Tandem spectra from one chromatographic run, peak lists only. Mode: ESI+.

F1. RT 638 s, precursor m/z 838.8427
(151.112,7); (158.971,8); (184.073,8); (189.025,8); (226.950,100); (250.129,7); (259.116,8); (272.060,7); (301.142,8); (362.761,7); (362.926,29); (393.290,7); (413.267,20); (414.264,12); (430.913,14); (447.256,7); (447.917,7); (455.268,7); (463.162,9); (478.802,7); (499.906,7); (561.198,8); (566.888,27); (567.870,7); (571.067,8); (576.315,7); (634.875,6); (637.000,7); (702.250,8); (702.867,21); (762.223,7); (763.432,7); (769.482,7); (770.853,8); (802.942,10); (836.055,8)

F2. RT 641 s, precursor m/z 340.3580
(141.844,5); (149.127,5); (191.910,4); (203.977,4); (254.282,5); (270.320,4); (270.978,5); (302.152,4); (303.309,7); (338.339,9); (340.356,100)

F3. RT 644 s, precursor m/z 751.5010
(135.000,9); (137.131,11); (158.962,7); (172.036,8); (211.206,8); (215.179,17); (226.953,34); (227.952,8); (228.138,8); (237.221,7); (243.083,7); (250.135,7); (291.191,10); (292.196,7); (296.135,9); (311.253,12); (313.285,9); (337.211,14); (358.230,9); (369.238,10); (438.306,8); (495.298,50); (496.292,14); (497.306,9); (498.925,14); (528.478,10); (578.519,15); (678.411,7); (681.208,8); (709.372,26); (710.393,12); (747.844,13); (749.498,11); (749.535,7); (749.638,8); (751.493,100)

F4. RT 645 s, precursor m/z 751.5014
(190.168,5); (203.994,6); (219.209,5); (226.946,11); (237.225,5); (243.078,10); (254.038,5); (283.166,6); (283.238,6); (291.189,9); (292.200,6); (311.258,8); (312.279,6); (352.229,6); (362.930,5); (369.239,11); (446.886,5); (455.294,6); (485.353,5); (495.290,55); (496.297,16); (515.663,6); (527.344,7); (536.912,6); (554.542,5); (589.110,6); (709.379,12); (710.374,9); (711.962,6); (738.573,6); (744.486,6); (747.527,7); (747.839,7); (749.479,7); (749.498,6); (751.495,100)

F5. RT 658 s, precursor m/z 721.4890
(90.977,3); (158.967,3); (166.066,3); (183.064,3); (184.892,3); (203.054,3); (209.189,3); (216.152,4); (226.949,6); (238.243,3); (243.075,3); (262.137,3); (276.107,3); (278.120,3); (280.126,3); (303.170,3); (305.172,3); (306.172,3); (311.260,4); (312.257,3); (360.192,3); (385.237,3); (456.837,3); (467.258,9); (473.322,3); (495.295,15); (496.296,8); (497.295,3); (566.880,3); (619.823,3); (685.419,3); (715.834,3); (718.817,5); (719.500,6); (719.816,4); (721.485,100)

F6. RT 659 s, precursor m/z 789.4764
(170.991,7); (201.085,6); (224.119,6); (226.954,19); (228.955,6); (232.127,6); (242.923,6); (243.084,5); (259.076,7); (281.061,7); (300.076,6); (305.201,5); (355.861,5); (361.205,8); (378.892,7); (412.902,6); (448.179,6); (449.405,6); (467.263,16); (473.302,8); (474.852,6); (478.746,6); (495.294,16); (507.228,5); (508.269,5); (509.265,6); (556.775,5); (584.905,7); (634.872,6); (651.859,8); (720.527,6); (721.484,100); (722.484,45); (723.504,24); (743.467,6); (785.538,6)

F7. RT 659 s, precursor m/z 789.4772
(153.167,2); (155.062,2); (158.960,2); (174.938,2); (226.952,5); (234.096,2); (278.191,3); (298.929,2); (311.252,4); (346.211,2); (384.335,2); (407.255,2); (446.882,2); (467.261,8); (468.274,4); (473.305,3); (495.293,21); (496.296,9); (533.275,2); (535.286,4); (536.792,2); (582.808,2); (623.346,2); (699.758,2); (718.274,2); (721.485,100); (722.487,43); (722.991,3); (723.496,12); (724.491,3); (728.794,2); (731.779,2); (743.464,4); (744.469,3); (785.533,2); (789.481,3)

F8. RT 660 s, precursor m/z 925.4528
(153.071,5); (158.063,7); (158.961,13); (226.952,12); (257.169,7); (281.060,8); (281.083,5); (299.069,5); (341.237,5); (363.945,7); (467.258,6); (468.275,5); (495.291,20); (502.890,5); (504.408,5); (507.257,8); (508.585,7); (509.575,6); (526.334,5); (535.283,6); (536.285,5); (677.972,8); (721.485,91); (722.486,35); (723.487,11); (724.502,9); (743.461,8); (789.986,10); (790.470,8); (855.480,5); (875.552,5); (879.441,21); (880.443,11); (922.006,100); (922.187,5); (923.013,42)

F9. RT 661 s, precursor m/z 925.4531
(158.960,4); (226.951,16); (230.924,4); (233.122,4); (259.088,4); (299.198,7); (317.906,4); (441.295,5); (456.845,4); (467.277,4); (468.282,5); (468.325,4); (495.291,7); (507.255,8); (508.549,4); (509.339,4); (535.287,7); (545.945,6); (646.388,4); (677.977,5); (685.469,4); (721.483,75); (722.487,40); (723.491,6); (724.483,6); (743.466,5); (744.463,9); (769.991,4); (789.511,4); (789.989,8); (851.218,4); (879.440,15); (880.444,9); (881.452,7); (922.010,100); (923.010,25)

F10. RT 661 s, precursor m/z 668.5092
(125.935,8); (129.073,11); (158.962,26); (226.950,18); (248.144,8); (310.291,8); (320.880,9); (344.214,8); (358.193,10); (362.930,14); (363.934,8); (377.243,9); (389.279,8); (399.313,10); (408.235,8); (410.216,8); (430.907,13); (441.305,10); (443.275,9); (445.125,8); (461.848,8); (472.344,9); (494.228,10); (498.880,8); (503.322,8); (510.554,8); (511.572,8); (569.385,10); (596.747,8); (603.388,10); (629.512,8); (650.488,14); (664.933,11); (665.473,10); (666.460,12); (668.508,100)

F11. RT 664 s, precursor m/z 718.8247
(158.960,22); (163.008,29); (171.116,23); (190.078,22); (201.012,19); (226.954,96); (235.135,20); (242.921,35); (245.012,20); (245.941,19); (247.201,19); (283.227,30); (311.265,43); (362.923,20); (378.904,20); (397.244,20); (415.336,23); (442.860,21); (445.269,23); (462.850,23); (467.262,47); (468.267,22); (495.294,100); (496.302,30); (515.907,22); (516.794,20); (559.446,26); (581.771,22); (582.813,21); (601.522,21); (647.917,22); (673.490,20); (710.216,21); (716.485,25); (716.797,38); (718.818,56)

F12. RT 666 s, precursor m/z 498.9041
(85.946,4); (90.977,4); (155.087,3); (158.964,17); (159.963,3); (184.890,10); (224.980,3); (226.952,100); (227.953,7); (228.956,7); (239.107,3); (250.877,5); (252.160,4); (254.282,3); (294.935,3); (295.939,5); (313.994,3); (320.859,4); (321.868,4); (362.927,21); (363.918,3); (430.911,7); (430.958,4); (453.490,3); (456.356,3); (456.857,4); (457.321,3); (461.267,3); (487.793,4); (495.335,3); (495.574,6); (496.314,6); (496.572,4); (496.823,4); (497.259,4); (497.380,7)

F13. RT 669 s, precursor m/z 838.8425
(105.997,10); (135.002,11); (158.962,27); (163.939,11); (181.096,10); (200.953,13); (206.080,11); (224.110,11); (226.951,100); (227.954,15); (294.944,33); (362.927,31); (388.843,11); (401.939,13); (430.915,29); (431.917,12); (438.111,10); (472.911,10); (495.317,10); (496.807,12); (498.902,11); (499.890,13); (510.213,10); (536.797,10); (566.888,63); (567.888,11); (569.399,15); (599.464,11); (634.875,29); (636.419,10); (702.863,48); (721.756,11); (766.874,10); (770.846,25); (816.740,12); (838.833,10)

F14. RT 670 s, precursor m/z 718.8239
(124.020,22); (158.967,38); (167.032,18); (191.174,19); (196.073,22); (216.055,22); (226.954,100); (239.233,17); (244.950,23); (250.120,18); (288.151,19); (303.011,19); (311.316,19); (311.920,19); (355.156,25); (362.929,24); (377.228,18); (430.909,49); (432.911,22); (441.293,27); (447.910,19); (495.297,33); (496.292,42); (520.438,19); (584.915,18); (615.944,27); (641.161,17); (650.270,17); (677.463,18); (684.458,20); (686.449,20); (715.381,18); (715.574,20); (716.477,22); (716.963,24); (718.823,31)

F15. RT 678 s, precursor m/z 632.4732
(91.063,5); (93.072,4); (97.012,4); (105.067,4); (111.079,5); (129.073,5); (137.096,5); (157.103,4); (158.964,28); (163.106,4); (169.102,5); (178.073,5); (185.133,4); (218.096,4); (226.951,43); (277.159,4); (326.200,6); (342.201,4); (357.884,5); (358.220,19); (359.220,4); (360.215,5); (362.926,48); (363.928,5); (376.229,100); (377.234,22); (378.229,21); (430.915,57); (431.914,6); (498.900,14); (500.367,5); (566.892,7); (578.846,5); (627.786,4); (630.447,9); (632.469,81)

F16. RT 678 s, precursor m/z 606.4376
(100.119,5); (112.034,4); (173.092,4); (226.956,6); (250.142,6); (251.128,4); (251.201,4); (271.139,5); (271.283,4); (322.151,5); (336.929,7); (337.848,5); (347.108,4); (352.218,4); (352.359,4); (352.845,4); (360.286,24); (361.290,7); (362.348,4); (370.881,4); (371.176,4); (378.292,7); (404.909,8); (420.793,4); (444.713,4); (468.967,4); (470.900,4); (478.350,9); (522.342,4); (525.295,6); (528.382,4); (569.384,9); (582.299,5); (603.417,7); (604.408,11); (606.430,100)

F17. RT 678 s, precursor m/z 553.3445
(114.035,5); (158.965,5); (161.042,5); (161.140,5); (180.999,7); (183.142,4); (190.987,6); (216.922,4); (226.952,5); (236.064,5); (254.281,8); (255.293,5); (270.284,6); (279.986,5); (282.139,4); (282.312,6); (284.309,6); (311.295,5); (312.845,5); (362.920,5); (385.156,7); (441.213,9); (442.221,7); (442.273,6); (487.372,5); (497.279,100); (497.348,6); (497.401,5); (498.130,6); (498.285,42); (499.281,22); (506.449,5); (528.048,5); (538.294,9); (549.534,6); (550.346,7)

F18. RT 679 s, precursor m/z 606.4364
(151.149,6); (166.916,5); (181.090,5); (203.069,6); (224.107,6); (226.955,14); (230.924,5); (232.178,6); (241.109,5); (247.166,6); (250.066,5); (251.200,10); (254.883,7); (263.246,5); (269.134,5); (283.320,5); (287.121,5); (352.225,10); (360.291,35); (361.288,13); (362.299,8); (371.176,5); (376.228,5); (404.913,12); (430.921,5); (437.141,5); (470.788,5); (473.829,6); (492.544,6); (494.405,6); (520.577,7); (531.410,6); (603.405,12); (603.457,7); (604.405,9); (606.432,100)

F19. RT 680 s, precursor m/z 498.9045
(103.954,5); (146.981,6); (158.967,17); (184.888,8); (196.829,6); (226.952,100); (227.953,12); (230.936,6); (257.144,5); (263.127,6); (294.947,6); (298.238,5); (319.299,6); (320.874,6); (362.929,16); (363.934,5); (388.845,6); (434.892,6); (456.318,7); (464.527,7); (495.560,8); (496.301,7); (496.409,4); (496.510,6); (496.559,6); (497.188,7); (497.281,7); (497.322,8)

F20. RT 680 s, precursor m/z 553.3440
(158.962,7); (162.056,8); (194.100,10); (226.248,8); (226.952,14); (254.278,8); (270.278,8); (279.976,10); (297.163,11); (299.353,9); (308.251,8); (324.366,7); (352.896,5); (352.919,9); (352.965,10); (362.928,7); (394.448,7); (441.223,14); (441.312,8); (487.152,8); (488.379,7); (497.278,100); (498.285,30); (499.293,6); (508.542,7); (538.304,6); (540.885,8); (550.486,7); (550.588,6); (550.631,13); (551.380,9); (551.430,8); (551.649,14)

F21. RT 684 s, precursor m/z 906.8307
(158.966,7); (173.092,8); (174.940,9); (226.952,100); (227.952,7); (242.932,6); (243.087,8); (292.053,7); (292.873,6); (292.965,8); (301.215,6); (335.186,8); (360.914,7); (362.924,19); (420.878,6); (430.909,11); (441.293,6); (477.340,10); (480.856,7); (498.901,12); (518.850,7); (531.405,6); (566.890,28); (569.413,7); (571.381,7); (610.384,10); (634.873,17); (702.820,6); (702.865,15); (734.970,10); (746.763,7); (770.852,11); (772.445,8); (839.840,8); (903.559,7); (904.619,9)

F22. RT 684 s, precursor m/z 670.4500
(158.965,22); (171.110,7); (192.075,8); (194.030,9); (222.094,9); (226.951,34); (283.265,11); (294.939,7); (301.218,7); (320.869,7); (330.274,7); (333.167,8); (334.818,7); (335.668,7); (358.304,11); (359.312,9); (362.924,17); (371.163,7); (372.192,9); (375.255,7); (387.185,7); (394.887,8); (498.899,11); (528.336,8); (568.373,7); (571.371,7); (572.399,7); (588.411,13); (605.492,7); (625.240,8); (625.489,7); (634.875,12); (636.382,8); (639.403,8); (668.518,9); (670.444,100)

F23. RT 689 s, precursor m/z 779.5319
(145.060,1); (158.964,6); (171.121,2); (174.954,2); (195.180,2); (203.051,2); (220.209,2); (226.952,6); (236.070,2); (237.222,4); (263.977,2); (282.098,1); (308.228,2); (311.257,1); (312.266,2); (345.685,1); (362.936,3); (377.247,2); (413.205,2); (415.222,2); (430.911,4); (456.135,2); (472.898,2); (473.306,2); (495.291,38); (495.557,2); (496.297,8); (497.301,4); (508.170,2); (680.361,2); (708.324,2); (751.612,2); (775.872,2); (777.443,2); (777.600,2); (779.526,100)

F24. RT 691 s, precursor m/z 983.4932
(158.961,9); (224.143,6); (226.956,12); (299.077,13); (299.197,7); (311.260,7); (326.883,7); (328.137,6); (329.207,6); (329.317,6); (357.146,7); (362.931,9); (422.898,6); (441.302,11); (450.309,6); (495.290,25); (496.297,16); (497.303,6); (526.298,6); (565.287,10); (669.333,6); (779.526,100); (780.329,6); (780.534,43); (780.715,8); (781.526,28); (790.818,6); (801.508,9); (802.518,11); (839.818,6); (847.505,10); (849.528,8); (914.545,7); (937.479,23); (938.503,12); (940.469,7)

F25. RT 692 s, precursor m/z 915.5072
(95.091,3); (226.946,5); (281.066,3); (312.268,3); (323.041,4); (341.270,3); (343.185,3); (361.250,4); (379.908,3); (387.240,3); (410.229,3); (430.896,3); (452.520,3); (469.332,8); (474.353,3); (493.437,3); (494.551,3); (495.294,52); (495.567,4); (496.297,10); (497.293,4); (525.310,3); (565.308,3); (659.335,3); (719.918,4); (725.633,4); (774.632,3); (778.439,3); (779.528,100); (780.532,54); (781.531,11); (782.524,7); (869.506,5); (912.757,3); (913.558,7); (913.602,3)

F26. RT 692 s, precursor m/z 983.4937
(158.962,17); (158.982,12); (226.951,27); (227.958,8); (281.056,11); (316.177,9); (329.206,26); (330.213,8); (335.211,9); (372.730,8); (388.845,10); (409.217,8); (420.891,9); (430.198,9); (441.295,18); (447.909,8); (495.292,58); (496.297,12); (503.331,8); (525.296,14); (565.301,15); (566.302,8); (647.496,9); (771.815,9); (779.529,100); (779.686,10); (780.531,73); (781.532,37); (782.519,10); (801.521,11); (802.505,12); (838.834,8); (913.576,11); (937.493,44); (938.482,16); (939.483,14)

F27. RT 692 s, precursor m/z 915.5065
(147.121,3); (158.968,3); (201.074,3); (226.953,6); (266.083,4); (303.232,4); (311.252,4); (311.281,4); (312.279,4); (362.970,3); (378.900,3); (430.921,5); (437.297,4); (453.940,3); (473.315,11); (483.185,4); (495.293,46); (496.293,16); (497.294,7); (498.787,4); (659.364,3); (689.226,4); (723.377,3); (767.568,3); (779.047,3); (779.528,100); (779.697,4); (780.375,3); (780.529,39); (781.532,27); (781.783,3); (782.473,3); (782.532,4); (911.582,3); (912.593,4); (913.587,9)

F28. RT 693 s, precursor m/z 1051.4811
(127.111,12); (133.106,9); (200.944,9); (226.947,15); (246.088,10); (281.053,10); (292.175,11); (301.177,9); (329.206,18); (336.930,9); (362.924,21); (390.198,9); (414.201,9); (430.915,9); (439.140,9); (485.357,9); (495.294,58); (496.293,17); (547.143,12); (565.295,16); (566.893,11); (662.474,12); (722.419,11); (779.525,100); (780.531,48); (781.527,24); (801.508,16); (803.505,9); (852.252,10); (870.553,10); (890.990,11); (949.328,11); (956.153,10); (985.722,11); (1005.459,25); (1006.476,12)

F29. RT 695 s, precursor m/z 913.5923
(119.083,6); (158.971,17); (200.947,8); (226.952,22); (232.949,5); (239.237,6); (243.938,6); (305.172,5); (352.113,6); (371.157,5); (373.292,5); (393.106,6); (397.129,7); (430.906,6); (441.299,5); (455.175,5); (495.290,24); (495.583,6); (496.292,5); (657.329,6); (659.360,10); (660.351,7); (728.859,6); (752.540,5); (778.714,7); (779.526,57); (780.530,24); (781.533,12); (781.711,6); (797.769,6); (823.656,6); (826.742,5); (841.463,5); (870.630,5); (911.590,13); (913.585,100)

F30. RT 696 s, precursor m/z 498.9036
(158.963,21); (159.965,3); (160.976,4); (182.900,3); (195.102,3); (216.919,3); (224.107,3); (226.951,100); (227.006,3); (227.956,3); (228.962,3); (234.787,3); (253.759,3); (254.282,3); (294.940,3); (310.179,3); (318.873,3); (320.863,4); (322.826,3); (361.235,3); (362.925,20); (363.928,5); (366.213,3); (377.247,3); (385.980,4); (388.851,3); (388.879,3); (430.920,6); (441.429,4); (446.415,3); (452.457,4); (465.534,4); (495.379,3); (495.572,4); (496.565,5); (497.322,3)

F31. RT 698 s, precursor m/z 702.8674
(90.978,9); (131.091,9); (158.964,34); (166.064,8); (174.946,8); (181.090,10); (202.124,8); (226.951,100); (230.927,8); (236.134,10); (243.094,8); (250.129,13); (262.134,13); (274.161,9); (276.139,23); (290.167,8); (344.207,7); (358.214,19); (359.222,8); (360.211,12); (362.922,34); (363.934,9); (374.207,12); (376.227,9); (430.914,78); (431.916,30); (445.423,8); (498.897,11); (523.608,8); (566.887,10); (570.407,7); (584.395,8); (698.474,11); (698.980,18); (699.475,15); (699.535,8)

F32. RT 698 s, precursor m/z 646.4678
(129.066,10); (131.086,17); (166.069,19); (218.096,10); (226.949,9); (232.105,9); (252.878,9); (261.091,10); (269.101,9); (278.131,10); (283.159,18); (284.158,10); (296.138,12); (307.208,9); (310.141,9); (335.220,10); (335.274,9); (342.238,9); (347.145,9); (372.193,10); (376.224,9); (377.234,11); (386.302,26); (387.307,16); (391.056,9); (404.320,9); (409.282,11); (418.803,9); (436.222,10); (467.465,10); (508.570,12); (518.378,13); (612.491,11); (640.391,10); (642.911,10); (646.466,100)

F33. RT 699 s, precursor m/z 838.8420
(158.963,35); (171.121,12); (175.141,12); (220.100,11); (226.952,87); (227.958,17); (294.937,16); (362.925,34); (367.191,10); (413.128,12); (415.920,11); (426.220,10); (430.912,65); (431.921,16); (445.234,10); (472.901,10); (498.907,29); (530.837,14); (566.892,100); (567.886,12); (585.442,13); (634.876,30); (636.890,10); (654.759,10); (662.159,10); (673.748,11); (687.534,12); (698.488,17); (702.861,86); (703.862,12); (770.845,11); (773.536,10); (819.604,10); (835.540,14); (836.469,10); (836.666,18)

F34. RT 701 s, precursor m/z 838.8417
(125.095,11); (158.963,12); (226.951,100); (226.988,7); (234.132,8); (248.116,7); (291.200,19); (292.979,7); (300.107,7); (310.838,7); (324.058,7); (346.211,7); (362.928,16); (365.051,9); (374.218,6); (413.282,7); (413.334,7); (420.356,6); (430.912,25); (448.225,7); (453.152,8); (465.212,7); (488.257,16); (498.906,10); (502.876,7); (547.236,7); (551.631,8); (566.888,18); (570.960,7); (644.295,7); (702.868,19); (703.908,7); (767.602,7); (770.856,7); (781.738,7); (835.572,8)

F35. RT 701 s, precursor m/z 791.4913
(122.097,8); (149.134,10); (158.968,9); (177.005,8); (189.089,7); (226.952,28); (227.952,7); (238.228,9); (241.075,7); (244.922,8); (252.878,13); (280.146,9); (299.201,7); (311.261,8); (320.865,7); (341.196,7); (362.924,11); (408.236,7); (418.925,8); (469.273,12); (495.297,22); (510.279,7); (512.036,6); (518.990,7); (568.360,7); (624.857,7); (657.425,7); (723.499,100); (723.790,8); (724.504,50); (725.517,15); (745.477,10); (788.595,7); (788.815,7); (789.364,7); (789.584,8)

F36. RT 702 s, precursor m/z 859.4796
(97.104,5); (226.950,9); (242.923,5); (282.319,4); (321.865,6); (329.234,5); (369.112,4); (377.116,5); (430.915,8); (441.303,10); (442.303,6); (447.905,5); (454.309,4); (456.838,4); (470.266,6); (495.289,17); (496.297,10); (522.592,5); (563.337,4); (566.937,6); (570.273,5); (596.797,5); (676.810,5); (684.506,5); (715.541,4); (723.502,100); (724.213,4); (724.505,66); (725.506,22); (726.502,8); (786.632,4); (795.567,5); (855.591,7); (856.763,4); (857.663,6); (857.827,4)

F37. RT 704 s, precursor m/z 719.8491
(107.963,11); (109.027,11); (145.045,12); (193.070,12); (200.947,10); (209.189,16); (219.221,11); (226.948,20); (233.226,10); (243.085,10); (251.125,11); (269.202,11); (285.240,28); (305.180,12); (311.256,17); (313.284,13); (339.240,10); (356.741,23); (411.257,10); (430.914,20); (441.333,11); (447.901,11); (467.259,22); (468.261,16); (469.278,43); (469.334,11); (487.280,11); (495.292,100); (496.295,21); (497.305,18); (623.376,12); (657.278,11); (695.642,10); (700.643,10); (717.499,14); (718.067,11)

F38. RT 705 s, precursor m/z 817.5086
(107.082,2); (135.118,3); (136.008,2); (154.092,2); (158.962,3); (173.097,2); (185.043,2); (191.127,2); (195.057,2); (226.954,2); (237.221,3); (259.080,2); (299.078,2); (305.155,2); (311.250,2); (398.327,2); (473.307,2); (488.361,2); (495.294,22); (496.296,6); (497.294,3); (498.432,2); (535.276,3); (566.875,2); (634.887,2); (723.500,2); (749.515,100); (750.522,54); (751.525,16); (752.515,4); (771.494,2); (772.493,6); (814.443,2); (815.621,2); (815.665,2); (817.511,2)

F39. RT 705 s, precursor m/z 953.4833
(224.107,6); (226.953,13); (237.221,6); (252.872,5); (280.143,6); (299.072,10); (299.191,9); (361.303,5); (362.927,7); (430.903,6); (482.218,6); (495.291,16); (502.233,7); (519.276,5); (535.283,15); (537.281,6); (575.795,6); (595.358,7); (637.437,6); (699.452,5); (749.518,100); (750.450,7); (750.520,46); (750.679,6); (751.510,20); (771.496,11); (772.499,8); (782.066,5); (817.522,7); (878.304,5); (895.618,8); (907.478,13); (908.471,10); (949.935,5); (951.595,5); (951.776,6)

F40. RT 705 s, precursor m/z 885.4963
(146.121,6); (158.967,4); (163.069,4); (166.069,4); (185.038,5); (188.102,4); (226.959,4); (278.171,3); (292.192,4); (311.258,5); (366.916,3); (414.087,3); (430.921,4); (469.321,4); (495.293,30); (496.299,6); (513.239,4); (553.389,4); (607.242,4); (617.204,4); (649.569,4); (719.053,4); (723.499,4); (748.385,4); (749.519,100); (750.417,4); (750.519,77); (751.438,4); (751.522,17); (752.528,6); (754.528,4); (774.748,6); (840.486,4); (881.580,9); (881.664,4); (883.802,4)

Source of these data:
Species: Cyanobacteria
Instrument: maXis
Preparation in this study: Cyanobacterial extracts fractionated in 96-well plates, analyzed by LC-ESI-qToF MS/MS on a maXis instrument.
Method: LC-ESI-qToF MS/MS, maXis
Dataset: Cyanobacteria
Accession: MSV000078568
